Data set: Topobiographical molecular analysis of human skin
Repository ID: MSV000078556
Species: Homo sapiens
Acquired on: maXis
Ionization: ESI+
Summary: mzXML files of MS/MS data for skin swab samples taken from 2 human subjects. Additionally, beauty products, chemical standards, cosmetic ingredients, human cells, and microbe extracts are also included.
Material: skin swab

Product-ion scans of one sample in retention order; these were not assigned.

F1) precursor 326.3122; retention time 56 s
mass/charge | 131.110 | 137.135 | 197.227 | 229.224 | 247.236 | 267.267 | 285.278 | 286.278 | 287.281 | 303.289
RelativeIntensity | 11 | 9 | 8 | 10 | 14 | 32 | 100 | 21 | 10 | 25

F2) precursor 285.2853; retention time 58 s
mass/charge | 103.077 | 135.119 | 149.131 | 150.135 | 167.144 | 173.154 | 187.166 | 191.176 | 195.171 | 229.214
RelativeIntensity | 90 | 100 | 94 | 41 | 45 | 71 | 63 | 59 | 47 | 57

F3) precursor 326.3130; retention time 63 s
mass/charge | 109.101 | 117.092 | 121.101 | 137.130 | 249.261 | 267.267 | 268.273 | 285.277 | 286.283 | 303.288
RelativeIntensity | 10 | 10 | 7 | 8 | 9 | 16 | 8 | 100 | 11 | 29

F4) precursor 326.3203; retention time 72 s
mass/charge | 95.084 | 123.121 | 163.143 | 265.254 | 267.268 | 276.919 | 285.276 | 286.281 | 303.287 | 304.301
RelativeIntensity | 9 | 10 | 9 | 12 | 22 | 10 | 100 | 17 | 42 | 9

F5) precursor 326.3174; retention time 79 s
mass/charge | 103.071 | 111.119 | 173.184 | 199.229 | 229.216 | 267.268 | 285.277 | 286.281 | 303.287 | 304.297
RelativeIntensity | 8 | 13 | 10 | 9 | 14 | 16 | 100 | 29 | 12 | 12

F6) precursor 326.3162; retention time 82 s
mass/charge | 95.086 | 103.078 | 109.102 | 125.105 | 249.254 | 267.267 | 285.279 | 286.278 | 303.287 | 304.291
RelativeIntensity | 6 | 8 | 8 | 7 | 6 | 11 | 100 | 18 | 30 | 6

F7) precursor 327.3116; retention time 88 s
mass/charge | 103.075 | 117.092 | 125.136 | 127.145 | 249.258 | 267.267 | 268.266 | 285.277 | 286.276 | 303.286
RelativeIntensity | 10 | 12 | 10 | 16 | 7 | 14 | 8 | 100 | 41 | 16

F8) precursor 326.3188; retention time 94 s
mass/charge | 95.085 | 167.175 | 201.181 | 224.888 | 265.252 | 267.268 | 285.279 | 286.280 | 303.287 | 304.294
RelativeIntensity | 8 | 6 | 9 | 5 | 5 | 11 | 100 | 21 | 27 | 11

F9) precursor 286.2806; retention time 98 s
mass/charge | 121.100 | 135.115 | 145.119 | 149.133 | 187.168 | 201.180 | 205.181 | 215.201 | 247.239 | 286.278
RelativeIntensity | 32 | 29 | 28 | 23 | 48 | 24 | 22 | 26 | 43 | 100

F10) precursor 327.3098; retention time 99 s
mass/charge | 98.106 | 137.128 | 177.162 | 249.264 | 267.206 | 267.270 | 285.279 | 286.281 | 287.282 | 303.287
RelativeIntensity | 6 | 6 | 6 | 6 | 6 | 11 | 100 | 27 | 10 | 24

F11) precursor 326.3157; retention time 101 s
mass/charge | 117.083 | 123.118 | 171.141 | 249.252 | 252.235 | 267.269 | 268.276 | 285.278 | 286.282 | 303.288
RelativeIntensity | 9 | 9 | 11 | 12 | 8 | 29 | 9 | 100 | 16 | 28

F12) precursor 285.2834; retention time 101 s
mass/charge | 95.084 | 103.076 | 117.089 | 135.118 | 145.120 | 153.125 | 173.154 | 191.188 | 215.199 | 265.251
RelativeIntensity | 41 | 100 | 43 | 48 | 41 | 65 | 70 | 48 | 45 | 43

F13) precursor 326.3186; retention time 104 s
mass/charge | 103.083 | 141.167 | 159.128 | 267.263 | 281.917 | 285.277 | 286.276 | 287.280 | 303.286 | 304.285
RelativeIntensity | 8 | 8 | 8 | 15 | 8 | 100 | 27 | 8 | 21 | 8

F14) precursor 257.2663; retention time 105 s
mass/charge | 117.126 | 125.095 | 126.136 | 131.107 | 167.172 | 173.154 | 195.178 | 213.923 | 219.210 | 254.952
RelativeIntensity | 79 | 82 | 86 | 86 | 79 | 100 | 82 | 100 | 86 | 93

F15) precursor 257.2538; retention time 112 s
mass/charge | 97.103 | 109.103 | 117.090 | 131.103 | 131.977 | 133.084 | 138.136 | 139.110 | 159.137 | 173.151
RelativeIntensity | 50 | 59 | 100 | 50 | 52 | 52 | 50 | 50 | 96 | 50

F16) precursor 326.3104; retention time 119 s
mass/charge | 95.087 | 97.101 | 131.107 | 215.204 | 246.914 | 267.266 | 268.263 | 285.278 | 286.282 | 303.289
RelativeIntensity | 6 | 10 | 14 | 11 | 7 | 17 | 7 | 100 | 35 | 21

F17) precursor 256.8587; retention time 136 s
mass/charge | 97.063 | 101.058 | 103.081 | 123.115 | 129.128 | 145.048 | 171.097 | 193.138 | 215.201 | 234.954
RelativeIntensity | 43 | 100 | 51 | 43 | 45 | 53 | 47 | 59 | 76 | 51

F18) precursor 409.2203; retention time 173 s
mass/charge | 111.011 | 113.028 | 131.036 | 149.048 | 201.081 | 219.091 | 247.085 | 248.088 | 265.096 | 363.203
RelativeIntensity | 12 | 20 | 25 | 22 | 11 | 17 | 100 | 14 | 39 | 24

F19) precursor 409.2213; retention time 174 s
mass/charge | 129.021 | 157.050 | 175.064 | 185.114 | 193.077 | 201.075 | 247.085 | 248.091 | 265.093 | 363.205
RelativeIntensity | 6 | 10 | 6 | 6 | 9 | 7 | 100 | 11 | 26 | 19

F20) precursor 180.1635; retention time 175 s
mass/charge | 101.097 | 107.070 | 108.074 | 110.051 | 126.042 | 154.074 | 163.026 | 163.133 | 164.134 | 175.064
RelativeIntensity | 17 | 53 | 16 | 12 | 16 | 58 | 21 | 100 | 19 | 15

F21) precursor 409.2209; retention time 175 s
mass/charge | 111.010 | 113.027 | 145.016 | 175.065 | 193.072 | 237.097 | 247.085 | 248.093 | 265.098 | 363.208
RelativeIntensity | 11 | 7 | 11 | 8 | 6 | 9 | 100 | 12 | 27 | 18

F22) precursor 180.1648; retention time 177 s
mass/charge | 101.095 | 107.070 | 113.034 | 119.055 | 145.121 | 153.065 | 154.074 | 163.027 | 163.132 | 164.134
RelativeIntensity | 14 | 80 | 6 | 7 | 6 | 6 | 23 | 13 | 100 | 22

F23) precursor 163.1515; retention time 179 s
mass/charge | 101.095 | 102.098 | 107.070 | 114.089 | 115.963 | 119.045 | 128.057 | 145.018 | 145.122 | 145.924
RelativeIntensity | 15 | 8 | 100 | 7 | 8 | 6 | 6 | 14 | 9 | 6

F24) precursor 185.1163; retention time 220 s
mass/charge | 97.044 | 105.932 | 113.963 | 126.971 | 127.092 | 141.956 | 145.103 | 162.008 | 163.116 | 185.114
RelativeIntensity | 7 | 7 | 8 | 11 | 11 | 7 | 7 | 6 | 20 | 100

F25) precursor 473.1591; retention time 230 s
mass/charge | 105.035 | 160.991 | 179.001 | 198.016 | 215.019 | 279.053 | 280.059 | 297.065 | 298.066 | 315.066
RelativeIntensity | 9 | 19 | 35 | 7 | 37 | 22 | 8 | 100 | 23 | 8

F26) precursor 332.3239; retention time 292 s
mass/charge | 105.034 | 126.964 | 149.060 | 193.981 | 247.880 | 266.920 | 270.280 | 271.280
RelativeIntensity | 20 | 23 | 100 | 29 | 28 | 24 | 42 | 24

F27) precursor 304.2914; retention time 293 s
mass/charge | 118.088 | 129.067 | 153.018 | 201.120 | 239.873 | 241.873 | 247.092 | 259.031 | 263.136 | 299.928
RelativeIntensity | 83 | 96 | 100 | 79 | 100 | 79 | 92 | 83 | 79 | 88

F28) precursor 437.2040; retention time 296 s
mass/charge | 129.968 | 191.886 | 267.938 | 271.097 | 285.141 | 293.126 | 319.140 | 324.984 | 359.272 | 400.841
RelativeIntensity | 69 | 66 | 69 | 69 | 72 | 83 | 79 | 100 | 76 | 69

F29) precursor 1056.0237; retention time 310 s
mass/charge | 300.110 | 367.150 | 434.184 | 434.686 | 641.289 | 641.788 | 642.295 | 848.390 | 848.890 | 849.388
RelativeIntensity | 35 | 54 | 100 | 47 | 46 | 23 | 27 | 29 | 26 | 15

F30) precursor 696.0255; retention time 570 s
mass/charge | 117.090 | 173.067 | 298.735 | 327.764 | 442.312 | 685.021 | 685.987 | 692.010 | 693.530 | 694.030
RelativeIntensity | 9 | 9 | 9 | 9 | 10 | 11 | 10 | 11 | 68 | 100

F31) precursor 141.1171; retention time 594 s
mass/charge | 98.071 | 112.087 | 113.090 | 115.963 | 116.971 | 120.959 | 124.967 | 126.969 | 141.113
RelativeIntensity | 3 | 30 | 9 | 3 | 3 | 3 | 2 | 5 | 100

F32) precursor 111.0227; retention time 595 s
mass/charge | 91.008 | 92.009 | 98.958 | 99.936 | 100.011 | 101.010 | 107.016 | 109.014
RelativeIntensity | 37 | 47 | 27 | 35 | 100 | 68 | 42 | 44
